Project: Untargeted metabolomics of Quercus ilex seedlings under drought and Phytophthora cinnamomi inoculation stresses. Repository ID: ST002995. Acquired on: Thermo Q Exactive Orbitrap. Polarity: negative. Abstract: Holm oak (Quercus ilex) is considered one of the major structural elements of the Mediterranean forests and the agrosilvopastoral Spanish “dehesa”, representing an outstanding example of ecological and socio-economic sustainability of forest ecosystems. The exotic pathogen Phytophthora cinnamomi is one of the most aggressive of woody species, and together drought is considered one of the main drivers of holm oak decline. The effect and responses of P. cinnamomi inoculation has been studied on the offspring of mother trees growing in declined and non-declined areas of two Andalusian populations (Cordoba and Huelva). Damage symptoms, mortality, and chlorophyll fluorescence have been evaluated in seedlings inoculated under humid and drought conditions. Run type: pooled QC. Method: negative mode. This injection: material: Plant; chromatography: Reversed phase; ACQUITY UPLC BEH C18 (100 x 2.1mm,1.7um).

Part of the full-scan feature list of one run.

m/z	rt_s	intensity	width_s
149.0452	443	6.4e5	7
483.2001	444	4.8e6	5
629.2049	444	1.5e6	4
565.1585	444	1.5e6	3
489.2682	444	1.2e6	6
421.2803	444	7.9e5	4
549.2336	444	6.2e5	3
495.1875	444	6.1e5	4
199.1337	444	5.1e5	4
311.0980	444	4.9e5	3
647.3279	445	4.5e6	3
405.2853	445	4.1e6	6
373.1499	445	2.7e6	4
291.1212	445	2.0e6	4
617.3171	445	1.7e6	7
481.1711	445	1.2e6	4
255.1598	445	1.2e6	3
367.1158	445	8.7e5	5
359.1084	445	5.6e5	4
717.3693	445	5.2e5	3
551.2493	446	4.5e6	4
513.2309	446	2.6e6	4
112.9817	446	2.5e6	15
283.0950	446	1.4e6	4
473.2728	446	1.4e6	5
315.0758	446	1.1e6	4
581.2599	446	1.1e6	3
441.1374	446	1.0e6	4
389.0802	446	9.8e5	4
383.0631	446	6.8e5	4
685.3798	446	6.4e5	4
330.0404	446	6.3e5	3
371.2435	446	5.7e5	2
457.0681	446	5.7e5	3
537.2337	447	2.5e6	4
411.0693	447	1.8e6	4
509.2388	447	1.7e6	4
305.0767	447	1.6e6	4
567.2436	447	1.6e6	5
637.3411	447	1.2e6	8
565.2491	447	1.2e6	4
297.0764	447	9.5e5	4
101.0242	447	9.4e5	408
623.2318	447	8.9e5	4
99.9256	447	7.3e5	63
605.2218	447	7.1e5	4
555.2437	447	5.8e5	5
619.2368	447	4.7e5	3
577.2280	447	4.5e5	4
655.3329	447	3.5e6	4
569.3537	447	3.2e6	9
117.9285	447	2.3e6	25
479.1555	447	2.2e6	3
593.1296	447	1.1e6	4
419.1922	447	4.9e5	3
507.2230	448	1.2e6	3
228.1603	448	1.1e6	3
505.2079	448	7.5e5	6
639.2440	448	6.4e5	3
477.2339	448	6.1e5	7
539.2128	448	5.7e5	7
115.9205	449	2.8e6	12
241.8920	449	6.2e5	91
553.2654	449	5.8e5	3
569.2238	449	4.9e5	3
645.2738	450	8.1e5	6
531.2436	450	6.6e5	7
627.2637	450	5.7e5	6
379.2698	450	5.1e5	5
577.2860	451	3.9e6	6
589.2107	451	2.4e6	5
78.9589	451	2.1e6	12
547.2390	451	1.1e6	4
573.1946	451	5.4e5	5
527.2103	451	5.0e5	4
515.2106	451	5.0e5	4
511.1945	451	4.8e5	5
505.2289	451	4.8e6	4
539.2491	451	1.5e6	5
611.3067	451	1.4e6	4
459.2233	451	1.2e6	5
569.2599	451	9.1e5	6
795.2859	451	8.3e5	7
483.2229	451	6.1e5	6
539.2705	451	5.9e5	4
405.2854	452	3.7e6	6
225.1130	452	2.3e6	4
749.1329	452	1.6e6	4
89.0243	452	1.5e6	11
573.2162	452	7.3e5	4
216.0129	452	6.0e5	44
703.1273	452	5.5e5	4
561.2159	453	4.6e6	4
613.1919	453	3.7e6	4
461.2392	453	1.7e6	5
513.2310	453	1.0e6	7
755.1610	453	1.0e6	3
479.2132	453	9.9e5	3
667.2217	453	9.6e5	3
501.1610	453	8.5e5	3
112.4193	453	8.1e5	12
315.1811	453	6.2e5	3
483.2004	453	6.0e5	5
553.2285	453	4.7e5	4
523.3471	453	4.7e5	5
569.3538	454	3.0e6	5
637.3415	454	1.1e6	5
675.2282	454	7.2e5	6
575.2314	454	6.6e5	6
529.2265	454	5.7e5	5
579.1743	454	5.4e5	7
267.1235	456	4.3e6	4
617.3171	456	1.7e6	7
461.2028	456	1.5e6	5
469.2286	456	1.3e6	4
685.3796	456	9.5e5	4
289.1056	456	5.9e5	4
405.2126	456	4.7e5	3
643.2022	456	4.6e5	5
343.0455	456	5.5e5	3
443.1531	457	4.9e6	4
507.2439	457	3.7e6	7
567.2076	457	1.0e6	4
113.5556	457	8.2e5	4
597.2548	457	7.1e5	3
365.1366	457	6.4e5	3
507.2233	457	4.8e5	4
577.2107	458	1.6e6	5
575.2493	458	1.0e6	4
509.1657	458	1.0e6	3
537.2170	458	8.8e5	6
711.3953	458	7.7e5	3
521.1293	458	5.3e5	3
605.2597	458	4.7e5	3
637.2110	459	1.8e6	4
443.2283	459	1.4e6	6
463.2551	459	7.1e5	7
563.2349	460	1.1e6	3
363.2750	460	4.6e5	3
115.9205	460	3.0e6	10
301.1653	460	9.6e5	4
551.2485	460	6.5e5	4
483.1864	461	4.0e6	3
209.0817	461	1.9e6	4
447.2224	461	1.6e6	6
545.2000	461	1.1e6	5
323.0745	461	6.4e5	4
635.3264	461	5.6e5	5
553.2860	461	5.6e5	6
521.3316	461	5.5e5	4
551.1736	461	4.5e5	3
523.2388	462	1.6e6	4
755.1612	462	6.8e5	6
503.2496	462	5.6e5	4
305.0487	462	4.8e5	309
405.2854	463	4.7e6	5
495.1870	463	3.1e6	4
473.2728	463	3.0e6	5
117.9285	463	2.4e6	4
315.1811	463	1.4e6	3
383.1683	463	1.1e6	4
537.2909	463	8.2e5	4
113.5554	463	7.6e5	5
271.1551	463	7.1e5	4
491.2315	463	7.1e5	5
561.2915	463	5.3e5	9
780.0437	463	5.0e5	5
609.1797	463	4.7e5	4
570.2269	464	1.2e6	5
173.1181	464	4.8e6	3
607.2028	464	1.8e6	3
429.1737	464	1.5e6	3
507.2439	464	9.2e5	5
561.1966	464	9.1e5	4
241.1056	464	8.8e5	3
537.2337	464	6.0e5	3
799.1871	464	5.3e5	5
112.9813	465	3.0e6	20
513.2317	465	1.4e6	7
615.3017	466	4.3e6	3
461.2390	466	4.2e6	4
529.2261	466	1.7e6	4
215.1286	466	1.6e6	3
89.0243	466	1.5e6	40
683.2886	466	6.3e5	5
532.2183	466	6.1e5	3
415.2327	466	5.0e5	3
539.2492	466	4.8e5	4
549.2548	467	1.3e6	13
597.2913	467	1.1e6	5
569.2020	467	9.4e5	3
727.2582	467	5.7e5	3
605.2794	467	4.6e5	5
117.9285	468	2.1e6	3
469.2286	468	1.6e6	4
113.0242	468	1.2e6	321
601.3223	468	1.2e6	5
631.2026	468	1.1e6	4
435.2239	468	6.2e5	5
551.2710	468	5.0e5	6
196.8946	468	4.8e5	131
78.9589	469	2.1e6	16
567.3381	469	1.6e6	4
627.2630	469	1.4e6	4
493.2079	469	7.2e5	5
853.1591	469	7.1e5	4
145.9306	469	5.9e5	107
112.8192	469	5.3e5	8
513.1759	469	4.4e5	3
603.3381	470	8.2e5	4
477.1762	470	6.2e5	8
507.2438	471	2.3e6	5
587.2493	471	1.2e6	3
481.1709	471	4.4e5	4
405.2853	472	2.7e6	7
117.9285	472	2.3e6	8
555.2230	472	1.5e6	4
495.1868	472	9.4e5	5
633.2546	472	8.1e5	3
112.9817	473	2.8e6	9
615.2444	473	1.7e6	4
601.2285	473	7.2e5	4
209.0851	473	5.0e5	3
481.2287	473	2.1e6	4
517.2283	473	1.5e6	3
677.1502	474	3.7e6	4
791.1436	474	1.6e6	4
695.4003	474	1.1e6	4
525.2330	474	5.4e5	4
613.1914	474	4.9e5	3
520.9094	475	4.3e6	97
577.2860	475	3.8e6	7
479.1555	475	3.6e6	4
513.2310	475	1.2e6	5
571.2755	475	8.1e5	4
112.4184	475	7.4e5	7
113.5564	475	7.3e5	8
477.2339	475	6.6e5	4
645.2739	475	6.3e5	7
113.1531	475	4.9e5	8
763.3877	475	4.6e5	6
493.2470	476	1.2e6	6
557.2595	476	8.0e5	4
459.2729	476	6.9e5	5
607.2752	476	6.6e5	3
397.2720	476	6.2e5	5
563.3064	476	5.7e5	4
521.3321	476	4.8e5	5
568.3416	476	4.7e5	5
273.2069	476	4.6e5	6
739.1662	477	4.8e6	3
451.1970	477	3.7e6	3
577.2646	477	1.5e6	3
853.1595	477	9.2e5	3
403.1970	477	6.6e5	5
481.2078	477	5.1e5	4
565.1895	477	5.0e5	3
307.0795	478	9.5e5	3
193.0867	478	1.9e6	4
483.2442	478	9.5e5	3
305.0815	478	7.6e5	4
565.3223	478	4.8e5	6
249.1104	479	3.4e6	4
183.1388	479	1.3e6	4
317.0979	479	1.0e6	3
769.1768	479	6.6e5	4
325.1055	479	6.6e5	2
637.3222	479	6.0e5	4
377.1812	479	5.0e5	6
78.9589	480	1.9e6	5
797.1716	480	9.2e5	6
601.2284	480	6.4e5	4
310.1633	481	1.7e6	4
549.2544	481	1.5e6	6
551.3430	481	7.9e5	5
601.3224	482	3.6e6	6
395.2046	482	1.2e6	4
511.2542	482	1.2e6	7
857.4540	482	1.0e6	3
505.3017	482	5.0e5	3
669.3108	482	4.9e5	5
115.9205	482	3.6e6	20
597.1971	482	1.5e6	6
639.3379	482	1.0e6	5
447.2601	482	4.6e5	3
357.2642	484	1.1e6	14
113.5571	484	7.3e5	13
225.1493	484	5.1e5	5
841.4585	485	9.1e5	3
841.1976	485	7.4e5	5
495.2444	485	6.9e5	6
763.3880	486	4.4e6	4
781.1767	486	1.1e6	3
781.3466	486	9.2e5	4
539.2492	486	8.1e5	3
599.3069	486	6.1e5	12
117.9285	487	2.4e6	11
587.2490	487	7.1e5	4
513.2310	487	7.1e5	4
112.8191	487	6.0e5	16
113.1533	487	4.9e5	15
213.1495	487	4.5e5	3
115.9205	488	3.4e6	7
78.9589	488	2.3e6	13
561.2912	488	8.3e5	5
461.2391	488	6.3e5	11
251.1285	490	1.0e6	5
669.3852	490	7.2e5	4
173.1181	490	6.9e5	4
112.9814	491	3.2e6	22
909.4462	491	1.5e6	5
543.2805	491	1.1e6	7
113.5557	491	7.9e5	7
565.2857	491	5.9e5	3
671.4008	491	5.6e5	4
895.1700	491	1.4e6	7
112.4188	491	7.6e5	15
849.1641	491	5.2e5	7
553.3589	492	2.8e6	6
443.2283	492	1.8e6	7
621.3463	492	7.7e5	5
559.2754	493	3.4e6	5
627.2631	493	6.6e5	5
405.2853	494	3.4e6	4
473.2729	494	1.1e6	4
711.3955	495	2.3e6	3
695.4004	495	1.6e6	4
779.3829	495	6.3e5	3
117.9285	495	2.3e6	4
601.3226	495	9.9e5	4
811.1874	496	5.4e5	4
115.9205	497	3.6e6	10
221.9466	497	2.9e6	159
112.4183	497	7.6e5	4
113.5564	497	7.5e5	7
399.2359	498	1.4e6	3
481.1712	498	5.9e5	3
595.2755	498	4.7e5	7
551.3432	499	2.4e6	4
89.0243	499	1.5e6	11
229.1444	499	8.6e5	4
554.3621	499	8.4e5	6
621.3464	499	8.1e5	4
619.3311	499	7.0e5	4
239.0771	499	6.4e5	214
363.2750	499	4.4e5	16
112.9815	499	3.1e6	15
761.3727	499	2.2e6	4
579.3018	499	1.4e6	12
747.3720	499	1.2e6	4
397.2203	499	1.0e6	3
685.3719	499	8.6e5	3
280.8979	499	8.3e5	98
77.2695	499	8.1e5	3
77.2682	499	6.5e5	3
112.4193	499	6.4e5	9
641.2599	499	5.1e5	4
781.3468	500	1.9e6	4
327.2173	500	1.1e6	4
831.3753	500	9.1e5	4
355.2486	500	6.7e5	7
405.2854	501	3.4e6	4
473.2729	501	1.1e6	4
463.1609	501	5.1e5	3
317.1425	501	4.9e5	3
483.2444	503	8.5e5	4
535.2389	503	8.1e5	4
839.1820	503	7.5e5	6
78.9589	504	2.2e6	8
154.9281	504	5.8e5	91
118.9266	504	7.3e5	85
115.9205	505	4.0e6	3
227.1650	505	2.6e6	4
447.2599	505	8.0e5	4
307.1912	505	6.8e5	3
239.1287	506	3.3e6	3
553.3590	506	2.9e6	5
78.9589	506	2.1e6	15
621.3464	506	8.1e5	6
693.3851	506	5.3e5	4
445.2440	507	2.4e6	4
857.4536	507	1.1e6	3
599.3072	507	6.1e5	3
523.2390	507	4.7e5	4
513.2312	508	4.7e5	4
577.2861	508	3.4e6	5
645.2734	508	7.0e5	5
287.2225	509	3.0e6	4
603.2442	509	5.7e5	3
389.2905	510	1.1e6	6
579.3021	510	8.3e5	6
115.9205	511	4.4e6	7
102.9567	512	1.3e6	67
619.3308	512	1.2e6	4
255.1058	512	1.1e6	4
839.1824	512	6.5e5	4
112.4179	512	4.8e5	7
363.2749	513	5.6e5	6
357.2643	514	2.4e6	5
937.1804	514	2.1e6	4
